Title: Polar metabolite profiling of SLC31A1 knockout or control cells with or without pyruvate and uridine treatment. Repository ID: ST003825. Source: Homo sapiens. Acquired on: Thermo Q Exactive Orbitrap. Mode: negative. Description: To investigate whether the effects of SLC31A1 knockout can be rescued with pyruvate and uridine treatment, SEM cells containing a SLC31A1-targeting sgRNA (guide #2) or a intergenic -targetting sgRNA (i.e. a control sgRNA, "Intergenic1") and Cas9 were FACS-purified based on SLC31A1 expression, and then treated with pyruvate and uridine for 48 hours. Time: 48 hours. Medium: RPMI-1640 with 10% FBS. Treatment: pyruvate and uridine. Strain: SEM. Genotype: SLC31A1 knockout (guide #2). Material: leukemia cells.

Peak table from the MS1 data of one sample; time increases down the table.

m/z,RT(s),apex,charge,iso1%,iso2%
436.046,176,1.0e5,-,-,-
225.981,176,9.3e4,-,-,-
225.041,176,7.5e4,-,-,-
166.999,178,4.3e5,-,-,-
392.987,178,3.3e5,-,-,-
148.988,178,3.1e5,-,-,-
209.003,178,9.6e4,-,-,-
121.998,178,9.4e4,-,-,-
154.051,178,8.9e4,-,-,-
294.179,178,7.9e4,-,-,-
149.000,179,4.2e5,-,-,-
165.993,179,3.1e5,-,-,-
166.985,179,2.2e5,-,-,-
186.004,179,1.9e5,-,-,-
204.981,179,1.8e5,-,-,-
169.008,179,1.6e5,-,-,-
153.959,179,9.5e4,-,-,-
212.057,179,9.2e4,-,-,-
251.013,179,9.1e4,-,-,-
223.073,179,8.5e4,-,-,-
142.051,179,8.4e4,-,-,-
257.030,181,3.9e5,-,-,-
151.998,181,3.2e5,-,-,-
171.030,181,2.9e5,-,-,-
194.007,181,9.3e4,-,-,-
290.979,182,4.0e5,-,-,-
382.973,182,3.7e5,-,-,-
462.901,182,2.3e5,-,-,-
383.971,182,1.1e5,-,-,-
167.994,182,1.0e6,-,-,-
154.015,182,5.6e5,-,-,-
216.933,182,4.0e5,-,-,-
178.985,182,3.8e5,-,-,-
171.013,182,2.9e5,-,-,-
153.988,182,2.7e5,-,-,-
148.024,182,2.6e5,-,-,-
149.043,182,1.8e5,-,-,-
552.935,182,1.5e5,-,-,-
213.041,182,1.0e5,-,-,-
263.954,182,9.6e4,-,-,-
137.982,182,8.3e4,-,-,-
427.879,183,9.5e4,-,-,-
274.984,184,1.5e6,-,-,-
124.991,184,1.4e6,-,-,-
135.030,184,1.3e6,-,-,-
161.009,184,5.7e5,-,-,-
166.999,184,4.9e5,-,-,-
876.870,184,3.5e5,1,46,40
152.995,184,2.0e5,-,-,-
426.709,184,1.9e5,-,-,-
157.962,184,1.3e5,-,-,-
229.035,184,1.0e5,-,-,-
287.997,184,1.0e5,-,-,-
347.035,184,9.7e4,-,-,-
81.976,184,8.4e4,-,-,-
413.030,184,7.7e4,-,-,-
426.891,185,4.6e5,-,-,-
672.911,185,8.3e4,-,-,-
428.874,185,8.0e4,-,-,-
89.024,185,1.0e6,-,-,-
117.019,185,9.7e5,-,-,-
169.014,185,5.0e5,-,-,-
71.014,185,3.8e5,-,-,-
168.966,185,3.7e5,-,-,-
149.994,185,3.1e5,-,-,-
448.920,185,2.6e5,-,-,-
152.983,185,2.6e5,-,-,-
144.959,185,1.4e5,-,-,-
301.995,185,9.3e4,-,-,-
396.998,186,7.5e5,1,25,-
269.031,186,2.3e5,-,-,-
368.974,186,8.4e4,-,-,-
151.964,187,8.4e5,-,-,-
123.999,187,5.0e5,-,-,-
85.029,187,3.1e5,-,-,-
414.920,187,1.9e5,-,-,-
148.946,187,1.8e5,-,-,-
404.930,187,1.5e5,-,-,-
340.963,187,1.2e5,-,-,-
188.953,187,1.1e5,-,-,-
379.991,187,1.0e5,-,-,-
277.145,187,1.0e5,-,-,-
426.860,188,2.1e5,-,-,-
383.947,188,1.6e5,-,-,-
194.011,188,1.4e6,-,-,-
854.889,188,1.4e6,1,48,38
152.971,188,1.2e6,-,-,-
260.923,188,4.0e5,-,-,-
152.995,188,2.6e5,-,-,-
124.003,188,2.3e5,-,-,-
151.001,188,1.7e5,-,-,-
263.955,188,1.2e5,-,-,-
262.962,188,1.0e5,-,-,-
325.020,188,9.7e4,-,-,-
430.931,190,8.1e5,-,-,-
367.971,190,6.7e5,-,-,-
136.004,190,4.7e5,-,-,-
106.996,190,3.6e5,-,-,-
141.955,190,2.3e5,-,-,-
127.968,190,2.0e5,-,-,-
184.894,190,1.7e5,-,-,-
366.979,191,8.9e5,-,-,-
150.986,191,4.9e5,-,-,-
127.976,191,3.5e5,-,-,-
125.988,191,2.7e5,-,-,-
370.035,191,2.1e5,-,-,-
149.043,191,1.6e5,-,-,-
339.961,192,8.7e5,-,-,-
187.960,192,4.8e5,-,-,-
114.968,192,4.7e5,-,-,-
155.976,192,3.1e5,-,-,-
92.014,192,2.9e5,-,-,-
335.947,192,2.8e5,-,-,-
183.078,192,2.5e5,-,-,-
153.040,192,1.5e5,-,-,-
293.968,194,1.1e6,-,-,-
153.988,194,5.2e5,-,-,-
295.964,194,3.5e5,-,-,-
520.963,195,7.7e5,-,-,-
431.934,195,1.5e5,-,-,-
824.912,195,1.0e6,-,-,-
94.996,195,8.8e5,-,-,-
80.965,195,8.5e5,-,-,-
212.965,195,6.8e5,-,-,-
153.007,195,6.1e5,-,-,-
190.970,195,5.5e5,-,-,-
322.981,195,5.4e5,-,-,-
120.009,195,4.9e5,-,-,-
255.062,195,4.1e5,-,-,-
211.073,195,3.8e5,-,-,-
291.957,197,1.4e6,-,-,-
136.994,197,1.0e6,-,-,-
195.004,197,7.7e5,-,-,-
125.997,197,2.9e5,-,-,-
152.983,198,6.8e5,-,-,-
384.944,198,4.4e5,-,-,-
87.996,198,4.1e5,-,-,-
258.004,199,1.3e6,-,-,-
619.962,199,3.4e5,-,-,-
73.029,200,8.3e5,-,-,-
152.985,200,5.6e5,-,-,-
339.084,200,5.0e5,-,-,-
151.993,200,4.4e5,-,-,-
416.947,200,4.1e5,-,-,-
268.046,200,4.1e5,-,-,-
106.996,201,1.6e6,-,-,-
155.963,201,4.5e5,-,-,-
290.957,201,4.3e5,-,-,-
220.019,203,1.2e6,-,-,-
153.988,203,7.8e5,-,-,-
156.966,203,6.8e5,-,-,-
302.966,203,4.4e5,-,-,-
235.977,204,6.3e5,-,-,-
259.971,206,1.1e6,-,-,-
175.982,206,1.0e6,-,-,-
261.990,206,6.2e5,-,-,-
258.018,207,1.4e6,-,-,-
205.974,207,1.0e6,-,-,-
257.937,208,8.8e5,-,-,-
243.986,209,1.2e6,-,-,-
197.481,209,1.1e6,-,-,-
305.979,209,9.5e5,-,-,-
230.995,209,8.1e5,-,-,-
173.007,210,9.5e5,-,-,-
234.985,210,7.9e5,-,-,-
156.996,210,5.2e5,-,-,-
395.925,211,8.0e5,-,-,-
198.015,212,1.1e6,-,-,-
80.965,212,9.6e5,-,-,-
152.972,212,8.3e5,-,-,-
246.985,213,8.7e5,-,-,-
306.843,213,7.3e5,-,-,-
181.992,214,1.0e6,-,-,-
394.882,216,1.3e6,-,-,-
123.009,216,1.3e6,-,-,-
140.990,216,1.2e6,-,-,-
185.961,216,1.1e6,-,-,-
87.996,217,1.5e6,-,-,-
201.002,217,1.4e6,-,-,-
170.958,217,1.1e6,-,-,-
175.025,217,1.1e6,-,-,-
141.985,217,1.0e6,-,-,-
302.015,217,7.7e5,-,-,-
459.913,217,6.7e5,-,-,-
168.046,219,1.6e6,-,-,-
258.874,219,7.8e5,-,-,-
136.994,220,1.1e6,-,-,-
294.961,222,1.4e6,-,-,-
307.023,223,1.5e6,-,-,-
197.006,223,9.7e5,-,-,-
88.106,223,8.9e5,-,-,-
259.013,224,7.4e5,-,-,-
189.992,225,1.5e6,-,-,-
261.990,225,1.2e6,-,-,-
395.914,226,1.4e6,-,-,-
257.938,226,1.4e6,-,-,-
80.965,226,9.9e5,-,-,-
246.986,227,7.0e5,-,-,-
229.016,228,1.1e6,-,-,-
395.926,229,1.0e6,-,-,-
259.949,229,7.7e5,-,-,-
235.978,229,1.5e6,-,-,-
310.978,229,9.4e5,-,-,-
176.984,231,1.6e6,-,-,-
229.999,234,1.5e6,-,-,-
154.048,234,1.2e6,-,-,-
228.997,234,8.6e5,-,-,-
258.100,235,1.6e6,-,-,-
259.096,236,1.2e6,-,-,-
257.863,238,1.4e6,-,-,-
154.994,238,1.5e6,-,-,-
170.992,238,1.2e6,-,-,-
228.008,238,1.2e6,-,-,-
198.014,239,1.4e6,-,-,-
78.906,239,1.0e6,-,-,-
80.965,242,1.2e6,-,-,-
618.959,244,7.8e5,-,-,-
156.001,244,1.4e6,-,-,-
173.007,244,1.4e6,-,-,-
139.023,245,1.6e6,-,-,-
310.977,245,1.4e6,-,-,-
138.942,245,1.3e6,-,-,-
88.107,245,1.0e6,-,-,-
243.987,246,1.5e6,-,-,-
255.237,246,4.7e5,-,-,-
286.971,247,1.3e6,-,-,-
293.967,247,7.6e5,-,-,-
258.101,248,1.6e6,-,-,-
108.003,248,1.6e6,-,-,-
156.996,248,1.6e6,-,-,-
201.002,248,1.5e6,-,-,-
259.949,249,8.2e5,-,-,-
306.843,250,1.1e6,-,-,-
422.998,250,8.9e5,-,-,-
302.015,251,1.2e6,-,-,-
188.984,251,1.4e6,-,-,-
275.013,253,1.3e6,-,-,-
76.748,253,9.4e5,-,-,-
80.965,253,9.1e5,-,-,-
258.956,254,9.9e5,-,-,-
228.008,254,1.4e6,-,-,-
307.128,254,1.3e6,-,-,-
139.029,256,1.5e6,-,-,-
179.996,256,1.2e6,-,-,-
259.095,256,1.1e6,-,-,-
140.990,257,1.6e6,-,-,-
156.001,260,1.5e6,-,-,-
138.943,260,1.4e6,-,-,-
153.946,260,1.2e6,-,-,-
195.004,262,1.3e6,-,-,-
395.925,263,1.3e6,-,-,-
202.014,263,1.6e6,-,-,-
138.968,265,1.6e6,-,-,-
227.013,265,8.4e5,-,-,-
178.988,266,1.4e6,-,-,-
88.106,266,1.2e6,-,-,-
141.985,270,1.6e6,-,-,-
154.048,272,1.5e6,-,-,-
302.015,272,1.5e6,-,-,-
139.030,272,1.5e6,-,-,-
156.001,273,1.4e6,-,-,-
201.997,273,1.3e6,-,-,-
259.013,275,1.3e6,-,-,-
275.013,278,1.4e6,-,-,-
173.026,279,1.2e6,-,-,-
247.977,279,1.2e6,-,-,-
263.974,280,7.2e5,-,-,-
138.942,282,1.5e6,-,-,-
302.015,285,1.2e6,-,-,-
292.965,287,1.5e6,-,-,-
108.003,287,1.3e6,-,-,-
259.013,288,1.2e6,-,-,-
306.842,290,1.5e6,-,-,-
138.943,290,1.4e6,-,-,-
76.748,290,1.2e6,-,-,-
154.048,293,1.4e6,-,-,-
307.128,294,1.5e6,-,-,-
241.974,297,1.5e6,-,-,-
244.007,297,9.6e5,-,-,-
153.946,298,1.4e6,-,-,-
289.982,300,1.2e6,-,-,-
151.994,301,1.5e6,-,-,-
76.748,301,1.1e6,-,-,-
206.990,304,1.3e6,-,-,-
306.844,306,1.4e6,-,-,-
78.906,307,1.2e6,-,-,-
258.956,308,1.0e6,-,-,-
255.237,308,5.3e5,-,-,-
229.962,310,1.3e6,-,-,-
228.997,312,1.3e6,-,-,-
307.129,313,1.3e6,-,-,-
156.002,315,1.4e6,-,-,-
154.048,315,1.2e6,-,-,-
302.015,315,1.0e6,-,-,-
76.748,318,1.1e6,-,-,-
259.949,320,7.5e5,-,-,-
258.025,321,1.6e6,-,-,-
108.003,321,1.6e6,-,-,-
199.022,321,1.4e6,-,-,-
246.023,321,1.3e6,-,-,-
307.130,321,1.1e6,-,-,-
197.977,322,1.4e6,-,-,-
353.975,322,1.4e6,-,-,-
156.001,322,1.3e6,-,-,-
217.021,322,1.0e6,-,-,-
147.015,322,1.0e6,-,-,-
263.975,322,8.4e5,-,-,-
262.984,323,1.6e6,-,-,-
152.984,324,1.2e6,-,-,-
128.035,324,8.8e5,-,-,-
310.978,324,6.4e5,-,-,-
273.962,325,5.7e5,-,-,-
234.985,325,1.1e6,-,-,-
168.046,325,1.0e6,-,-,-
416.947,327,8.1e5,-,-,-
246.985,327,5.6e5,-,-,-
395.166,328,1.6e6,-,-,-
394.882,328,1.5e6,-,-,-
228.998,328,5.4e5,-,-,-
428.934,328,1.0e6,-,-,-
184.023,328,7.9e5,-,-,-
244.008,329,6.7e5,-,-,-
159.030,331,9.1e5,-,-,-
277.010,331,5.2e5,-,-,-
212.018,332,1.0e6,-,-,-
257.938,332,1.0e6,-,-,-
167.988,332,9.2e5,-,-,-
150.002,332,8.5e5,-,-,-
140.991,332,8.5e5,-,-,-
307.128,332,6.3e5,-,-,-
139.030,332,4.8e5,-,-,-
234.985,335,4.2e5,-,-,-
205.974,335,1.4e6,-,-,-
122.025,335,1.3e6,-,-,-
175.982,335,1.1e6,-,-,-
152.984,335,1.0e6,-,-,-
126.968,335,9.4e5,-,-,-
241.974,335,6.2e5,-,-,-
261.061,335,6.2e5,-,-,-
258.019,337,1.3e6,-,-,-
200.013,337,8.3e5,-,-,-
153.989,338,9.0e5,-,-,-
173.009,340,1.5e6,-,-,-
87.996,340,1.4e6,-,-,-
395.167,340,1.4e6,-,-,-
255.233,340,1.0e6,-,-,-
168.046,340,7.8e5,-,-,-
618.959,340,6.4e5,-,-,-
258.875,340,3.2e5,-,-,-
201.021,341,1.1e6,-,-,-
152.985,341,9.3e5,-,-,-
262.984,341,9.3e5,-,-,-
156.996,341,7.6e5,-,-,-
395.015,341,7.2e5,-,-,-
594.979,341,5.8e5,-,-,-
149.998,341,4.6e5,-,-,-
261.974,343,1.1e6,-,-,-
200.984,343,5.4e5,-,-,-
230.995,343,4.7e5,-,-,-
141.019,344,1.6e6,-,-,-
350.954,345,3.6e5,-,-,-
164.018,346,8.0e5,-,-,-
197.481,346,6.6e5,-,-,-
377.056,346,3.6e5,-,-,-
399.963,347,3.6e5,-,-,-
152.985,347,9.3e5,-,-,-
121.030,347,8.1e5,-,-,-
138.992,347,6.3e5,-,-,-
161.036,347,3.6e5,-,-,-
307.128,347,3.4e5,-,-,-
257.945,348,7.2e5,-,-,-
335.016,349,4.1e5,-,-,-
135.030,349,3.9e5,-,-,-
274.000,349,3.8e5,-,-,-
76.748,349,3.7e5,-,-,-
305.979,349,3.4e5,-,-,-
759.974,350,1.0e6,-,-,-
391.034,350,9.2e5,-,-,-
258.097,350,9.0e5,-,-,-
87.997,350,8.2e5,-,-,-
90.028,350,7.2e5,-,-,-
130.023,350,5.1e5,-,-,-
286.920,350,4.4e5,-,-,-
258.004,351,1.1e6,-,-,-
625.952,351,2.8e5,-,-,-
154.004,352,1.1e6,-,-,-
102.020,352,1.0e6,-,-,-
152.985,352,9.8e5,-,-,-
222.982,352,7.8e5,-,-,-
83.014,352,6.6e5,-,-,-
194.011,352,4.2e5,-,-,-
306.844,352,3.7e5,-,-,-
283.264,352,3.7e5,-,-,-
150.990,352,3.7e5,-,-,-
394.882,353,7.3e5,-,-,-
71.014,353,6.0e5,-,-,-
394.745,353,5.3e5,-,-,-
415.011,353,4.5e5,-,-,-
202.987,353,4.2e5,-,-,-
257.938,353,3.9e5,-,-,-
